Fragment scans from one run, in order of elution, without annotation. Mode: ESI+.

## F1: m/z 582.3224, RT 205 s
133.0932:8 153.0945:7 167.0701:9 184.0715:18 209.0772:10 210.0858:9 213.0495:8 233.1388:14 243.0280:7 262.9735:9 267.1448:9 275.1566:8 277.0261:10 278.9381:8 279.1096:8 306.1925:8 327.0824:12 335.1903:17 350.1630:8 363.3799:8 388.1100:14 393.0778:9 394.9769:8 396.2025:9 418.2342:8 425.0071:9 447.4139:8 465.2871:17 480.2430:7 555.5994:7 563.9584:9 579.3177:15 579.8309:7 580.2095:9 580.3549:23 582.3235:100

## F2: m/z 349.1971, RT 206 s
102.0925:5 134.0434:8 135.0438:5 150.1341:7 153.0801:6 153.0947:8 155.1082:7 176.0487:15 190.9629:5 208.0540:11 211.1340:5 218.0256:9 233.1914:7 236.1193:10 237.0565:8 249.1541:8 260.1494:8 261.1198:7 273.1110:5 289.0552:5 290.0645:6 293.1757:9 298.0828:7 313.1534:8 317.1207:9 321.0639:11 325.1100:8 330.1032:11 331.1815:7 332.7382:11 333.2012:7 334.9451:6 341.2101:7 347.1652:8 347.1909:11 349.1982:100

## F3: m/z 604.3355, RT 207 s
89.0626:8 133.0802:5 197.1531:5 209.0790:4 211.0942:4 232.1291:5 234.9718:5 242.1101:5 254.1473:4 263.1602:4 283.0401:4 298.6741:5 372.1529:5 391.2122:5 408.6837:5 426.9991:5 464.1482:5 470.1150:5 472.7441:5 473.0590:4 493.5021:5 511.3027:4 514.4325:6 523.1723:5 527.3418:5 545.2699:4 559.2919:4 568.9030:5 571.8525:5 583.0303:5 593.8223:4 601.3054:4 601.8519:5 602.2958:4 602.3695:7 604.3347:100

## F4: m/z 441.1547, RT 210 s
142.0882:6 143.1027:5 151.0382:5 153.0266:5 161.8888:6 187.0991:5 192.0199:4 209.0429:4 211.0959:5 219.1424:4 228.0613:5 235.0344:4 235.0885:4 235.1183:4 283.1451:4 292.1346:5 302.0906:5 319.1919:5 325.0989:4 332.1930:4 338.1280:4 352.3537:5 361.0503:4 361.1136:4 365.1382:4 377.0981:4 390.1608:5 391.2455:5 404.1349:5 417.2177:4 431.7430:5 437.2256:4 438.2454:9 439.1643:5 439.2640:7 441.1499:100

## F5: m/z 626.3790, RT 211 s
133.0870:5 177.1100:5 181.0437:5 199.1262:7 221.1364:4 223.0826:5 243.1478:5 243.9400:7 245.9423:5 247.9355:10 248.9410:5 258.1139:6 265.1622:5 265.9494:4 274.9320:8 287.9407:7 289.9872:5 290.9283:5 303.0500:5 331.9558:6 351.9566:6 354.9576:6 393.9767:5 395.9772:8 396.9755:7 477.0211:5 478.9843:5 528.3732:6 539.9967:9 541.0009:18 542.0036:6 547.0015:5 559.0154:7 622.0254:31 623.0331:100 624.0336:46

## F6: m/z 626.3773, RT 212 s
89.0576:5 122.0714:4 133.0874:5 177.1125:5 184.0766:4 206.9760:4 218.0467:3 227.9252:5 246.9215:11 247.8947:4 247.9325:5 248.9190:5 250.9198:5 269.9396:5 270.9132:4 274.9325:6 285.9176:3 287.9445:5 307.1449:4 311.9473:5 331.9555:7 354.1655:4 394.9708:5 414.0109:3 415.9685:4 475.9931:6 476.9959:4 505.1423:5 509.0561:4 535.1147:5 541.0095:8 584.7034:4 622.0305:8 623.0329:100 624.0327:28 624.0907:4

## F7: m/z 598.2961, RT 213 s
89.0600:9 131.0490:10 133.0908:8 165.0869:11 177.0536:9 177.1189:9 180.0773:8 184.0733:100 185.0183:12 185.0781:17 193.0336:9 194.0885:8 195.0722:8 267.0981:11 283.1751:11 323.0781:7 326.0562:11 326.8748:12 341.1787:10 359.1638:12 379.2560:9 388.1319:9 397.2228:10 407.2261:11 411.1870:10 419.2543:9 462.8770:10 471.0145:10 555.0599:8 577.3433:9 581.0387:9 595.2544:10 595.3458:20 596.2886:14 596.3676:31 598.2978:45

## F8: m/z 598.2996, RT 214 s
98.9842:8 151.1218:5 178.1140:5 184.0738:100 185.0824:5 186.2297:6 214.1144:6 231.0473:6 237.1119:7 241.0167:5 243.0486:6 245.0957:6 249.0540:6 249.1193:5 272.1722:6 305.0384:6 313.0507:7 321.0972:5 328.9547:5 329.9657:5 460.1422:5 462.1001:7 466.2278:6 479.0926:7 504.1409:6 510.0990:5 542.2007:6 543.5430:7 552.2548:5 555.6089:6 577.1714:7 579.2676:5 595.3641:19 595.7380:6 596.3542:13 598.2976:61

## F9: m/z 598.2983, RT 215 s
101.0543:7 125.0010:6 184.0726:100 185.0798:20 193.1495:7 194.0891:8 201.0365:6 226.0713:6 229.0792:6 240.0955:6 246.9985:8 302.0634:9 308.8322:7 309.7428:9 310.1774:6 351.2061:6 405.1684:6 417.1169:8 417.2193:7 460.6953:8 466.2461:7 474.0541:7 476.5774:6 488.1674:6 505.9245:6 523.1776:7 526.1899:6 548.9705:6 549.2302:7 559.2355:7 567.5717:6 595.3289:9 595.3715:12 596.1445:7 596.3420:23 598.3025:65

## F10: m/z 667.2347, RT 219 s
87.0424:6 133.0842:8 167.0606:12 177.0319:6 216.1456:6 223.0875:6 233.0764:6 267.0730:7 269.9325:9 280.0304:9 293.1742:9 297.1342:6 313.0738:7 325.9961:6 342.1783:6 403.1233:6 419.0585:7 424.6981:6 439.1839:6 440.1565:14 453.0572:7 480.1767:8 484.5675:8 507.4793:7 521.9822:7 559.2117:7 568.5800:7 571.5765:6 572.5970:6 578.1580:6 622.9778:7 655.2747:6 658.8686:6 664.7829:6 665.3525:17 667.2372:100

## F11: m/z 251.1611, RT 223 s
120.1053:7 125.0639:3 127.0402:3 134.9775:5 145.0515:6 149.0062:4 171.0650:3 175.0312:6 177.0921:3 179.1403:5 183.0427:5 196.1210:11 199.2239:4 207.0149:7 216.1059:4 218.9857:4 219.0205:4 219.0898:5 221.1062:11 225.1886:4 227.0834:4 233.0740:6 233.1461:5 234.1534:4 237.1967:6 251.1638:100

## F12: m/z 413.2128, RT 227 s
110.0684:7 125.0928:8 133.0253:7 133.0998:7 135.0816:11 146.0220:8 146.0936:9 153.0834:9 176.1540:8 193.0866:7 195.0217:8 206.0759:8 209.1142:8 222.1027:8 233.1548:8 237.0332:11 238.0947:8 242.0939:9 252.1745:11 259.0470:10 265.9765:7 274.1349:8 294.7104:10 294.7424:7 310.9564:8 311.2762:12 324.1574:12 338.1209:10 339.0970:9 355.1462:7 363.0835:11 373.0279:8 393.9696:8 397.2121:8 411.2193:14 413.2140:100

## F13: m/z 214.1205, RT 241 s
107.0827:7 129.0384:5 141.9701:4 146.9982:5 149.1425:6 151.0698:8 157.1565:5 165.0894:5 172.9587:5 177.1358:4 190.0699:8 195.1357:7 209.0072:4 214.1229:100

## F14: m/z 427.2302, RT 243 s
87.0393:6 99.0407:7 105.0633:9 109.0643:6 123.1077:6 130.9478:8 156.0972:6 159.0125:8 176.0769:10 194.9671:6 207.1090:8 218.9539:5 222.0488:6 243.0445:11 250.9100:8 255.0425:6 267.1150:6 282.0674:9 287.1153:6 316.0868:7 318.0562:10 329.0400:6 333.1779:5 333.2204:6 346.0735:6 364.1280:6 364.2292:9 371.1549:8 380.1781:6 384.7220:6 387.8421:8 399.1476:8 406.0433:6 407.1785:7 425.1987:6 427.2354:100

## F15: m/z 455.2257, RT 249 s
109.0771:6 156.9998:5 171.0990:4 188.0808:7 204.0394:4 215.0618:11 226.9034:5 228.1084:6 243.9854:4 247.1491:6 249.0887:5 303.1763:5 314.0986:7 323.2126:6 329.1932:9 334.2192:6 339.0620:5 351.0366:4 355.0607:6 359.2203:4 371.0313:7 399.0994:6 404.9658:10 407.3365:5 411.1173:6 415.0427:9 417.0947:5 418.1678:12 425.7176:7 432.2255:6 438.1365:7 447.0972:4 453.1483:6 453.2019:5 453.2868:9 455.2216:100

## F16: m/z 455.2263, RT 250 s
79.0557:5 131.0004:6 133.0992:6 139.0449:13 147.1156:8 154.1210:7 165.0890:7 183.0543:6 185.0942:9 193.9831:5 202.1131:6 211.0766:5 234.1176:7 241.0988:5 245.1388:5 254.1086:6 266.9525:6 267.1249:11 275.1658:7 281.1242:8 282.0988:12 300.1345:6 301.0926:12 308.9712:6 336.1897:11 356.9543:9 379.1714:6 379.2528:9 391.9565:6 407.9709:6 408.0985:6 425.1233:11 439.2372:6 452.2281:6 453.0717:6 455.2278:100

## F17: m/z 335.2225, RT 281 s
145.0627:6 147.0375:4 168.0567:5 179.1464:9 183.1391:4 189.0002:4 205.0268:5 213.0003:7 215.0477:7 218.0497:8 220.1407:8 221.1503:4 222.0359:5 224.1061:6 256.1195:5 258.9895:4 269.9252:5 284.1169:4 285.0940:7 287.1200:14 293.0045:5 300.2383:5 317.2248:5 333.1567:11 333.2056:12 335.2183:100

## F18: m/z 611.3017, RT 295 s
103.0788:11 124.0818:10 133.0238:13 133.0842:8 162.1354:8 165.1010:11 171.1473:11 173.1180:8 211.0636:8 211.0955:9 219.0247:8 227.1207:8 239.0871:8 251.0837:8 264.0277:11 271.1571:9 273.0358:7 279.0286:7 281.1090:12 282.1652:9 295.9002:9 309.1607:8 423.1920:18 444.9316:8 467.2885:8 470.8417:12 483.1810:9 487.7590:11 548.6404:10 552.3426:9 568.0079:8 591.3562:14 608.3157:14 609.0696:8 609.3544:14 611.2981:100

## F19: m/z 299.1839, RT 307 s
95.0877:8 123.1213:12 127.1138:10 153.0864:8 178.0309:10 209.1561:8 232.1175:7 240.1915:11 246.9852:7 254.1596:5 257.2485:11 259.9895:5 263.0789:5 265.0921:5 266.9624:11 267.0880:6 280.2195:7 282.2249:8 283.0663:8 283.1657:7 290.8911:6 295.8990:8 297.2512:8 297.2965:13 299.1831:100

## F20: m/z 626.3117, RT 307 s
89.0608:7 144.0025:4 146.0926:4 161.1248:5 165.0073:4 177.0897:3 185.9760:8 187.9884:5 199.1219:4 223.9351:4 226.9453:4 246.9233:5 247.9307:4 254.1582:3 265.9431:4 266.9281:5 274.9357:4 287.9464:8 289.9433:4 291.9510:6 333.9441:3 393.9632:8 395.9341:4 414.9753:5 437.2085:7 440.2177:4 456.9906:5 477.9873:4 478.9915:10 541.0107:9 559.0280:5 622.0286:9 623.0306:100 623.3690:5 624.0274:38 626.3098:4

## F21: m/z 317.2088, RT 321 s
107.0909:12 135.0794:5 137.1307:6 145.1003:5 147.0612:5 148.0570:6 152.9614:6 155.0867:8 159.0768:5 162.0807:5 169.1004:11 185.1453:5 187.1088:6 189.1073:6 195.1116:6 197.1337:11 215.1443:10 223.0640:9 224.0708:5 227.0478:5 235.1350:10 237.0797:10 243.1392:5 253.1902:12 257.0645:9 264.2677:5 271.1654:6 271.2028:15 275.1819:7 281.2469:5 289.2128:6 299.2823:10 300.2013:7 304.0435:7 315.1601:12 317.2109:100

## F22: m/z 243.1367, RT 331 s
101.9495:6 174.9949:7 184.0573:10 187.1093:7 191.9830:6 210.1226:9 214.0705:14 225.1061:8 226.1757:7 243.1355:100

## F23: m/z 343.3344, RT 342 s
107.0465:5 114.1020:6 125.0943:6 141.0536:4 187.0756:7 189.1500:4 205.0920:7 212.8533:5 217.0145:6 222.0365:7 231.9373:4 243.1333:6 254.0759:8 259.0002:4 261.1389:4 282.2415:5 282.2794:50 283.2910:6 284.2909:8 287.1475:6 288.0684:5 289.8273:5 305.1159:5 306.3173:6 309.2393:7 323.1995:4 323.2657:4 324.2125:4 324.2487:4 325.2653:4 326.3226:5 327.3094:5 341.2075:4 341.2704:9 343.3329:100

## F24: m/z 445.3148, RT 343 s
195.0979:5 205.0939:7 220.0150:7 229.1662:5 240.9807:5 276.1259:5 277.0026:10 278.0042:5 300.9838:6 303.1212:6 305.1425:5 337.0483:6 365.1450:4 367.2544:5 377.6957:7 384.1562:13 385.2000:8 387.2079:5 389.1337:7 391.2302:5 396.2306:9 401.1575:13 401.1902:13 402.1736:16 407.2316:5 410.1863:5 419.0933:6 419.1754:40 420.1758:5 421.1644:5 428.2062:4 437.1947:10 442.2033:10 443.2726:11 443.3102:13 445.3148:100

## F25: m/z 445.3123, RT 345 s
149.1338:9 158.9639:9 190.9620:8 206.0347:9 224.1060:8 227.0228:8 239.1275:11 277.0063:8 278.0071:7 279.1060:8 282.2787:15 295.0266:12 299.1575:7 323.1534:8 327.2284:11 333.0647:9 342.6874:11 365.1566:7 368.1837:11 377.0338:11 381.1983:8 383.1648:11 385.2509:8 401.1745:23 406.1643:9 410.6747:9 414.0938:9 416.4171:8 419.1729:37 420.1804:11 423.2415:10 424.1855:12 437.1539:8 437.1922:17 442.1964:18 445.3140:100

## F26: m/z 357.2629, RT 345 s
81.0698:7 83.0200:8 84.0437:8 138.9866:8 183.1139:6 239.0056:6 253.1026:14 321.2300:10 323.2509:10 337.0261:5 337.6584:7 345.0468:8 355.2539:8 355.3341:8 357.2607:100

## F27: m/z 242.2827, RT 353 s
88.0747:7 150.1505:7 167.0947:8 168.1432:5 185.0278:6 186.9927:6 201.0996:8 242.2850:100

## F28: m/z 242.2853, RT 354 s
85.1030:6 138.0659:5 145.9947:5 162.9811:3 211.1587:3 237.0294:3 239.1815:4 242.2859:100

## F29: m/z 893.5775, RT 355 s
143.1100:5 149.0169:5 161.0632:8 178.1681:5 236.9818:6 289.0406:7 309.1450:5 319.1990:6 321.0528:8 328.1849:5 345.0532:6 389.2074:5 394.0131:5 425.3419:6 489.0759:6 511.1353:5 511.7038:6 538.8980:5 650.7377:6 663.4314:5 710.4789:5 736.4636:5 804.5486:5 813.3508:6 839.9673:5 847.2985:6 855.9390:7 872.5089:6 873.0491:7 874.5536:5 885.5347:5 889.5475:5 890.4748:5 890.5424:6 890.6169:5 893.5844:100

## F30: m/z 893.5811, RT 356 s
109.0643:6 117.0885:5 137.1318:9 227.0609:9 271.1573:5 355.2378:6 365.2304:4 398.1042:7 416.7786:5 428.8890:6 459.0477:9 475.2001:5 496.3702:5 497.5806:7 518.1406:5 525.2659:4 534.1461:5 543.1111:7 567.3151:5 595.3282:6 614.1925:5 616.3227:5 622.3051:6 689.2728:5 698.7650:5 716.6511:5 732.5787:5 768.6484:5 773.1503:5 779.4789:9 803.6265:5 833.5293:5 850.4730:5 872.2135:7 889.6616:7 893.5794:100

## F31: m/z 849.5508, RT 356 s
127.0801:5 184.0731:4 243.1162:3 250.8955:3 254.9123:3 267.0839:4 311.1846:4 329.1788:4 365.1366:3 385.1829:4 396.9295:4 437.1960:4 459.3021:4 509.3932:5 511.5813:4 551.3568:5 602.0366:3 605.6854:4 606.6740:4 621.0477:5 640.5156:5 663.3878:3 682.3966:4 692.7984:6 735.4585:4 736.1473:5 770.1037:4 779.0387:3 804.3279:4 808.2080:5 829.5445:4 835.5229:3 838.3799:4 840.7802:4 847.5195:5 849.5536:100

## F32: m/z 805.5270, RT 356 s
85.0697:4 153.0721:4 184.0726:4 289.2495:6 297.2669:6 313.1771:3 373.2243:4 407.1641:4 415.1859:6 429.0512:4 438.2549:4 447.2366:3 448.9721:4 451.2151:4 458.1696:5 479.2995:4 525.1464:4 557.0908:3 578.3763:3 581.8060:5 593.2593:3 638.2183:5 640.3358:4 643.8895:4 644.0145:4 657.5528:4 677.0752:4 692.2999:4 694.1880:4 701.0418:4 701.8550:5 715.0304:4 757.1775:3 787.3022:6 802.4487:3 805.5298:100

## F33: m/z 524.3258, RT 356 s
123.1194:7 141.1638:8 184.0730:10 197.0333:9 234.1474:7 247.0844:7 257.0406:7 262.0941:7 281.9666:11 293.2068:7 297.0511:8 307.2675:8 316.2224:9 320.1352:8 347.0802:7 357.2220:7 359.0297:7 395.2222:11 415.1734:9 419.1667:10 433.1950:8 435.1141:7 451.2131:10 454.0295:9 454.2361:9 456.2129:8 466.0855:10 470.5305:10 482.2809:8 500.2226:7 504.3193:7 521.3144:22 521.3469:18 522.3195:12 522.3983:7 524.3206:100

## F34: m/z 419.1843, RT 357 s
98.9773:7 165.0191:6 184.1293:5 201.1583:5 217.0457:7 233.0854:9 255.2076:7 258.9854:6 283.0363:9 285.1947:5 287.1316:7 291.1049:6 304.9968:8 327.2660:7 339.2009:8 340.2368:5 359.2194:7 371.3022:11 374.0127:6 374.3955:7 376.1405:6 380.2594:5 386.4570:9 391.1609:7 393.2838:5 400.3172:10 416.1862:5 417.2630:8 419.1799:100

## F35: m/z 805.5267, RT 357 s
95.0853:8 106.9677:6 219.1108:9 249.9947:6 256.1341:8 303.9302:9 337.2089:6 385.1742:9 419.9764:8 423.2892:7 427.2364:7 430.3297:5 433.1931:15 435.1406:6 455.9984:7 507.2815:7 517.0863:8 536.9789:6 620.5317:5 633.4043:7 678.3145:5 706.3398:6 712.0197:9 735.0399:6 745.5172:6 745.5528:6 747.3524:8 755.6323:6 759.9845:7 787.4755:6 791.0528:6 802.4313:6 803.0755:6 803.4117:7 803.8147:11 805.5255:100

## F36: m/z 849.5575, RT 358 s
184.0729:25 212.8949:7 225.1180:6 233.9324:8 308.2801:11 324.0310:7 343.6804:8 351.1836:6 355.2624:5 411.1851:5 415.1897:8 475.3960:7 490.2389:8 501.3254:6 502.3273:8 516.2087:6 519.2516:6 521.3668:6 522.2169:6 524.2278:5 536.2701:5 544.2294:5 551.2958:6 652.3634:7 658.8073:5 669.0113:5 685.2193:5 693.2266:5 735.4493:7 741.3705:7 776.2645:6 803.0767:8 814.5161:8 831.1703:5 835.5701:6 849.5601:100

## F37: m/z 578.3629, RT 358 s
102.0670:9 124.0790:10 127.1084:9 133.0871:13 134.9357:9 146.0867:7 165.1293:8 166.0914:7 177.1140:16 220.0515:7 221.1422:14 225.0616:8 283.0165:9 300.2800:8 339.2948:9 366.8631:8 371.8772:10 433.2028:10 451.9894:11 456.5547:9 470.0731:10 480.8026:8 481.1348:8 517.6589:9 524.0071:9 531.6353:8 535.5700:9 546.7335:9 554.0940:12 554.9937:11 556.6473:14 567.5000:8 571.6348:13 575.3672:10 576.3364:8 578.3600:100

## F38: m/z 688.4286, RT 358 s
130.9996:11 177.1096:11 184.9933:7 215.0325:10 217.0734:9 223.1454:6 229.1298:8 243.1600:10 248.0848:8 311.1948:7 338.2236:9 349.7522:11 415.2589:9 416.1743:11 427.2393:8 445.5290:8 452.2605:12 474.2513:6 480.1406:7 561.3450:6 586.9735:11 600.0475:9 605.3057:9 628.1276:8 637.2927:11 637.9998:7 650.4094:7 651.5968:7 655.0347:9 655.9305:9 677.9410:9 678.9398:8 685.4225:10 685.7591:8 685.9532:12 688.4322:100

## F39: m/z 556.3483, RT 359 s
80.0540:7 89.0590:10 168.1130:6 177.1136:14 221.1181:5 221.1480:8 227.1952:5 232.1300:6 243.1501:7 267.1624:5 328.1321:6 358.7850:4 367.2383:6 385.1615:6 415.1848:5 428.2921:4 447.2654:4 451.5197:6 458.2533:6 461.7763:8 478.8802:4 487.2038:5 504.3051:4 516.0347:4 519.3596:5 523.2272:4 523.3561:5 537.3511:6 544.0696:5 552.5551:5 552.6701:4 553.3412:9 553.8484:6 554.3693:8 554.6736:4 556.3545:100

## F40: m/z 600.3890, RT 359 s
86.0957:47 89.0602:68 123.1273:44 127.1087:46 151.0112:41 177.1134:69 195.1373:36 210.1136:58 227.1392:39 232.0007:39 245.0714:42 265.1609:100 278.1000:41 309.0105:44 311.1215:56 365.1535:51 381.1312:36 419.2622:41 448.3482:44 460.9686:44 468.1106:51 479.8695:41 481.1620:63 512.7927:34 553.7573:42 557.2041:39 567.3112:36 577.2408:56 591.3465:42 596.8899:47 597.9071:41 598.3528:41 598.3801:68 598.4647:36 598.6899:41 598.7411:56
